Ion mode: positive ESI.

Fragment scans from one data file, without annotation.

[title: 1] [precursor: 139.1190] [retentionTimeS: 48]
68.997 <202>
92.110 <999>
111.008 <335>
139.119 <289>

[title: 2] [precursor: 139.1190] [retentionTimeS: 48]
68.997 <182>
92.110 <999>
111.008 <320>
139.119 <291>

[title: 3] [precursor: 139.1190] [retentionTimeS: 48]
68.997 <209>
92.110 <999>
111.008 <323>
139.120 <298>

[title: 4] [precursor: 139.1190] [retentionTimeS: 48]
68.997 <205>
92.110 <999>
111.008 <312>
139.120 <280>

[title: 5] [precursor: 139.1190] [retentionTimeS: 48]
68.997 <223>
92.110 <999>
111.008 <343>
139.120 <287>

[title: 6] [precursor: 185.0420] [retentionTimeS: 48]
185.042 <999>
185.128 <103>

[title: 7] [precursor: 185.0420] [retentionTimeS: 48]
185.042 <999>
185.129 <237>

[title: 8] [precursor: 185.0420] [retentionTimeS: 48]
185.042 <999>
185.128 <240>

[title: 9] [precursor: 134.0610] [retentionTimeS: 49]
74.024 <220>
86.096 <44>
88.039 <247>
116.035 <116>
134.061 <999>

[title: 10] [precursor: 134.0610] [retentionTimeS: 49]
74.024 <209>
88.039 <240>
116.035 <115>
134.061 <999>

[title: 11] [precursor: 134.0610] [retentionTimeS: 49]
74.024 <194>
88.039 <228>
116.035 <111>
134.061 <999>

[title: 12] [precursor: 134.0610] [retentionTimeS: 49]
74.024 <165>
88.039 <191>
116.035 <101>
134.061 <999>

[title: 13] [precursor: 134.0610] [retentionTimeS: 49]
74.024 <372>
88.039 <261>
89.055 <93>
116.037 <252>
134.061 <999>

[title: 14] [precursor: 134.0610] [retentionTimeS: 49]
74.024 <367>
88.039 <258>
89.055 <97>
116.037 <269>
134.061 <999>

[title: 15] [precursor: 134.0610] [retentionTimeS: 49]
74.024 <315>
88.039 <207>
116.037 <275>
134.061 <999>

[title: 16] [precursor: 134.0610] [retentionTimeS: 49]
74.024 <258>
88.039 <174>
116.037 <265>
134.061 <999>

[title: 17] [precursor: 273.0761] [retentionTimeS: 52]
70.065 <96>
141.034 <999>

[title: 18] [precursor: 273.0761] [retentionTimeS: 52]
70.065 <253>
141.034 <999>

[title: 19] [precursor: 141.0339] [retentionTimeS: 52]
141.034 <999>

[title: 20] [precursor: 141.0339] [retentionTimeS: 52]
56.942 <9>
97.031 <28>
113.026 <54>
113.964 <11>
123.023 <39>
141.034 <999>

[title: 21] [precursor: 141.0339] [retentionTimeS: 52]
56.942 <24>
97.031 <36>
113.026 <53>
113.964 <33>
123.023 <56>
141.034 <999>

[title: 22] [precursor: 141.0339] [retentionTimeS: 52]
113.964 <84>
141.034 <999>

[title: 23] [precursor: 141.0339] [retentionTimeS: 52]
113.964 <101>
141.034 <999>

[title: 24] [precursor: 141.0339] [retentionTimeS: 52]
56.942 <87>
113.964 <122>
141.034 <999>

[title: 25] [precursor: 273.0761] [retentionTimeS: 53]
141.034 <999>
142.037 <56>
268.104 <913>
269.107 <95>
273.076 <914>

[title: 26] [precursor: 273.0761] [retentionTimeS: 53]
141.034 <999>

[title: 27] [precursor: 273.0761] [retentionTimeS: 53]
141.034 <999>

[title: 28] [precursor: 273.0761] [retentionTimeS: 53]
141.034 <999>
158.056 <226>

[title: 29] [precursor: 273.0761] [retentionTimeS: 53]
141.034 <999>

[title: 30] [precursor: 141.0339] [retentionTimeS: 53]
92.110 <34>
113.964 <22>
141.034 <999>

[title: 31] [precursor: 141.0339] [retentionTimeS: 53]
113.964 <14>
141.034 <999>

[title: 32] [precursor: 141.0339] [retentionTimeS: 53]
92.110 <29>
113.964 <20>
141.034 <999>

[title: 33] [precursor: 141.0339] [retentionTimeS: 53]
92.110 <34>
113.964 <19>
141.034 <999>

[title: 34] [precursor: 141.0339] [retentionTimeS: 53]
113.964 <39>
141.034 <999>

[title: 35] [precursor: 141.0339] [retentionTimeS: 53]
113.964 <73>
141.034 <999>

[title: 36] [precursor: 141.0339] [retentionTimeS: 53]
113.964 <108>
141.034 <999>

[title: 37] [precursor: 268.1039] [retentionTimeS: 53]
136.062 <999>
268.104 <400>

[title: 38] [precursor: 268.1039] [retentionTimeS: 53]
136.062 <999>
268.104 <496>

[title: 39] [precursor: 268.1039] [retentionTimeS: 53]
136.062 <999>
268.104 <447>

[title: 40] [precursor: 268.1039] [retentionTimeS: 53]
136.062 <999>
268.104 <491>

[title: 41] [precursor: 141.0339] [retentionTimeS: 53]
113.964 <22>
141.034 <999>

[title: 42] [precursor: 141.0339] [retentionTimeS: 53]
92.110 <39>
113.964 <19>
141.034 <999>

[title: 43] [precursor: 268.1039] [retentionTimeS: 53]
136.062 <999>
268.104 <98>

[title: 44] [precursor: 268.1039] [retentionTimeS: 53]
136.062 <999>
268.104 <79>

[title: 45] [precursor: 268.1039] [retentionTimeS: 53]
136.062 <999>
268.104 <106>

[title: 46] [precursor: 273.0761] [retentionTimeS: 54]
141.034 <999>

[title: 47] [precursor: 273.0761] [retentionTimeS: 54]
141.034 <999>

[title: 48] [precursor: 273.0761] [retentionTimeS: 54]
141.034 <999>

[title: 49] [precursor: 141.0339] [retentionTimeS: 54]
113.964 <12>
141.034 <999>

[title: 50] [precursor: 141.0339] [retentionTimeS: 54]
92.110 <30>
141.034 <999>

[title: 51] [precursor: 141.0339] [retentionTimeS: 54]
92.110 <32>
113.964 <18>
141.034 <999>
